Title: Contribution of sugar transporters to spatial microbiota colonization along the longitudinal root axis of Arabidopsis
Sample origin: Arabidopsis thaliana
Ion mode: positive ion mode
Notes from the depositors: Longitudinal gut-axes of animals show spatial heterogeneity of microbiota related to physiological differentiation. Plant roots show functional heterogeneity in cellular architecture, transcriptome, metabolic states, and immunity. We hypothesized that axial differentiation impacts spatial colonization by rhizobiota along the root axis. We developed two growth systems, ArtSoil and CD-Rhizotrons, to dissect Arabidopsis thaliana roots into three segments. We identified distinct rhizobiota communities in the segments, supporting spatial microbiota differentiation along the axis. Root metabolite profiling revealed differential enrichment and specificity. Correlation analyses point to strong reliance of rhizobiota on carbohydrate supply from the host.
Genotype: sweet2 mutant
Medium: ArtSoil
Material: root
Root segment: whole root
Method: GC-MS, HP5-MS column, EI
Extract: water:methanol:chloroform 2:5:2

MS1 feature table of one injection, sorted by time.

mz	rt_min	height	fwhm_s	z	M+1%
237.0	7.69	7.5e3	1	1	15
267.0	7.69	4.7e3	2	-	-
268.0	7.69	3.6e3	2	-	-
188.1	7.72	8.0e3	1	-	-
216.1	7.72	7.4e3	2	-	-
172.0	7.72	3.7e3	1	-	-
231.0	7.72	2.9e3	2	1	27
113.0	7.76	4.3e3	2	-	-
117.0	7.79	8.9e3	1	-	-
132.0	7.79	3.9e3	2	-	-
145.0	7.79	2.5e3	1	-	-
201.1	7.79	7.5e3	1	1	19
112.0	7.81	8.2e3	2	-	-
181.0	7.81	6.5e3	2	1	14
169.0	7.82	2.9e3	2	-	-
131.0	7.86	1.1e4	2	-	-
102.0	7.89	2.6e3	1	-	-
139.0	7.90	3.6e3	2	-	-
126.0	7.91	6.2e3	3	-	-
63.0	7.92	3.3e3	2	-	-
69.0	7.92	2.1e4	2	-	-
285.1	7.92	1.2e4	1	1	16
118.0	7.92	5.7e3	2	-	-
91.0	7.92	5.7e3	2	1	13
143.0	7.92	4.3e3	2	-	-
108.0	7.92	4.2e3	1	-	-
88.0	7.92	3.1e3	2	-	-
116.0	7.93	4.6e3	1	-	-
215.1	7.93	8.9e3	1	1	16
83.1	7.93	3.0e3	1	-	-
117.0	7.96	1.0e4	2	-	-
207.0	7.96	8.4e3	2	1	23
265.0	7.96	7.1e3	2	-	-
249.0	7.96	4.6e3	1	1	26
191.0	7.96	3.1e3	2	1	20
266.0	7.96	2.5e3	1	-	-
156.0	7.99	1.5e4	2	1	20
133.0	7.99	1.2e4	2	-	-
246.1	7.99	1.2e4	1	1	27
72.1	7.99	9.8e3	2	-	-
103.0	7.99	9.0e3	2	-	-
129.0	7.99	7.2e3	1	-	-
101.1	7.99	5.9e3	2	-	-
142.1	7.99	5.8e3	1	-	-
114.1	7.99	4.3e3	1	-	-
86.0	7.99	4.2e3	2	-	-
70.0	7.99	3.3e3	2	-	-
101.9	7.99	3.2e3	2	-	-
174.0	7.99	2.6e3	2	-	-
128.1	7.99	1.0e4	2	-	-
132.0	7.99	6.5e3	2	-	-
115.0	7.99	3.3e3	1	-	-
170.0	8.03	4.3e3	2	-	-
169.0	8.03	1.2e4	1	-	-
193.0	8.04	5.0e3	2	1	21
169.0	8.08	1.1e4	2	1	15
227.1	8.09	6.8e3	1	1	26
217.0	8.09	3.5e3	1	1	22
212.0	8.09	2.5e3	2	-	-
211.0	8.10	6.8e3	2	-	-
180.0	8.15	4.9e3	1	1	11
379.0	8.15	3.5e3	1	1	24
128.1	8.16	6.5e3	1	-	-
250.9	8.16	2.5e3	1	1	25
207.0	8.16	1.2e4	2	1	21
265.0	8.16	1.1e4	1	1	24
249.0	8.16	6.3e3	1	-	-
71.0	8.19	3.7e3	2	-	-
66.0	8.19	1.5e4	2	-	-
74.1	8.19	1.4e4	2	-	-
131.0	8.19	1.3e4	2	-	-
132.0	8.19	8.4e3	2	-	-
204.1	8.19	7.7e3	1	1	22
133.0	8.19	6.7e3	2	-	-
174.1	8.19	6.0e3	2	-	-
115.0	8.19	4.0e3	2	-	-
114.0	8.19	4.0e3	2	-	-
101.0	8.19	3.4e3	2	-	-
70.0	8.19	2.9e3	2	-	-
86.0	8.19	2.7e3	2	-	-
146.1	8.20	2.0e4	2	-	-
100.0	8.20	1.2e4	2	-	-
87.0	8.20	1.0e4	2	-	-
155.0	8.20	6.2e3	2	-	-
64.0	8.20	4.3e3	2	-	-
116.0	8.20	2.9e3	2	-	-
186.0	8.20	9.9e3	2	1	21
157.0	8.20	3.9e3	2	-	-
85.0	8.20	2.9e3	2	-	-
221.1	8.22	5.5e3	1	-	-
144.0	8.25	3.1e3	2	-	-
248.1	8.26	7.4e3	2	1	19
90.0	8.27	2.5e3	2	-	-
106.1	8.27	2.2e4	2	-	-
103.0	8.27	1.0e4	1	-	-
101.0	8.27	8.5e3	2	1	15
116.0	8.28	2.0e4	1	-	-
66.0	8.28	6.9e3	2	-	-
191.1	8.28	4.1e3	1	1	19
88.0	8.28	3.7e3	1	-	-
61.0	8.28	2.9e3	2	-	-
95.0	8.28	2.5e3	2	-	-
89.0	8.28	3.6e3	3	-	-
115.0	8.28	2.9e3	2	-	-
194.1	8.32	6.2e3	1	-	-
228.0	8.32	3.3e3	2	-	-
181.0	8.32	3.2e3	2	-	-
110.0	8.33	2.2e4	2	1	5
336.0	8.33	1.3e4	1	1	23
241.0	8.33	6.0e3	2	-	-
211.0	8.33	3.7e3	1	1	15
227.0	8.33	3.1e3	1	-	-
242.0	8.33	2.8e3	1	-	-
225.0	8.33	2.5e3	2	1	26
117.0	8.37	4.0e3	2	-	-
217.0	8.37	3.9e3	1	1	23
175.1	8.42	5.0e3	1	1	17
100.0	8.44	1.9e4	2	-	-
158.0	8.44	9.6e3	2	-	-
129.1	8.44	9.1e3	3	-	-
115.1	8.44	8.5e3	2	-	-
114.0	8.44	8.3e3	2	-	-
86.0	8.44	2.7e3	3	-	-
144.0	8.44	1.5e4	2	-	-
103.0	8.44	1.4e4	2	1	14
146.1	8.44	1.1e4	1	-	-
219.1	8.44	1.0e4	1	1	24
159.0	8.44	8.8e3	2	1	17
80.5	8.44	6.1e3	1	-	-
118.0	8.44	5.0e3	3	-	-
101.0	8.44	3.8e3	2	-	-
188.0	8.44	3.5e3	2	-	-
102.0	8.44	2.8e3	2	-	-
61.0	8.44	2.7e3	3	-	-
234.1	8.45	7.1e3	1	1	24
117.0	8.46	2.3e4	2	-	-
145.0	8.46	4.7e3	2	-	-
157.1	8.46	3.1e3	2	-	-
228.0	8.48	8.8e3	1	-	-
229.0	8.48	5.4e3	1	-	-
314.0	8.48	4.5e3	2	1	29
406.1	8.48	3.7e3	1	1	43
207.0	8.49	5.4e3	2	1	25
70.0	8.49	3.5e3	2	-	-
98.0	8.49	3.1e3	2	-	-
125.1	8.49	2.7e3	1	-	-
211.0	8.50	2.5e3	2	1	20
131.1	8.50	2.1e4	2	-	-
171.1	8.50	4.3e3	2	1	19
186.0	8.52	4.8e3	1	1	19
119.0	8.57	2.5e3	2	-	-
133.0	8.57	2.0e4	2	-	-
262.1	8.57	1.7e4	2	1	29
131.0	8.57	1.5e4	2	-	-
114.0	8.57	8.9e3	1	-	-
172.1	8.57	7.6e3	2	-	-
117.0	8.57	5.8e3	2	-	-
188.0	8.57	5.6e3	1	-	-
132.0	8.57	4.4e3	2	-	-
146.1	8.57	4.3e3	2	-	-
116.0	8.57	4.0e3	2	-	-
115.0	8.57	3.9e3	1	-	-
158.0	8.57	2.7e3	2	-	-
189.1	8.57	3.5e3	2	-	-
144.0	8.57	2.8e3	2	-	-
259.0	8.58	4.1e3	1	1	27
180.0	8.58	2.5e3	2	-	-
201.1	8.61	2.5e3	1	-	-
102.1	8.62	1.5e4	1	-	-
232.1	8.62	1.5e4	2	1	25
100.0	8.62	8.0e3	2	-	-
142.0	8.62	3.8e3	2	-	-
170.0	8.62	3.6e3	1	-	-
86.1	8.62	3.2e3	4	-	-
260.1	8.62	7.0e3	2	1	23
156.1	8.64	4.3e3	2	-	-
128.0	8.64	4.0e3	3	-	-
173.1	8.64	6.0e3	1	-	-
293.1	8.65	3.4e3	2	1	32
220.1	8.65	3.2e3	1	-	-
97.0	8.65	2.7e3	3	-	-
204.1	8.65	1.3e4	1	-	-
129.0	8.65	1.0e4	2	-	-
373.1	8.65	9.9e3	2	1	32
219.1	8.65	8.5e3	2	-	-
217.1	8.65	5.1e3	2	-	-
84.1	8.65	4.1e3	3	-	-
203.0	8.65	1.1e4	2	-	-
89.0	8.66	1.6e4	2	-	-
118.0	8.66	1.5e4	2	-	-
175.0	8.66	1.2e4	2	-	-
287.0	8.66	9.7e3	2	1	14
161.0	8.66	9.4e3	2	-	-
126.0	8.66	8.3e3	3	-	-
101.0	8.66	8.2e3	2	-	-
139.0	8.66	7.5e3	2	1	12
252.0	8.66	4.1e3	2	-	-
88.0	8.66	3.7e3	2	-	-
93.0	8.66	2.8e3	2	-	-
197.0	8.66	2.3e4	2	1	14
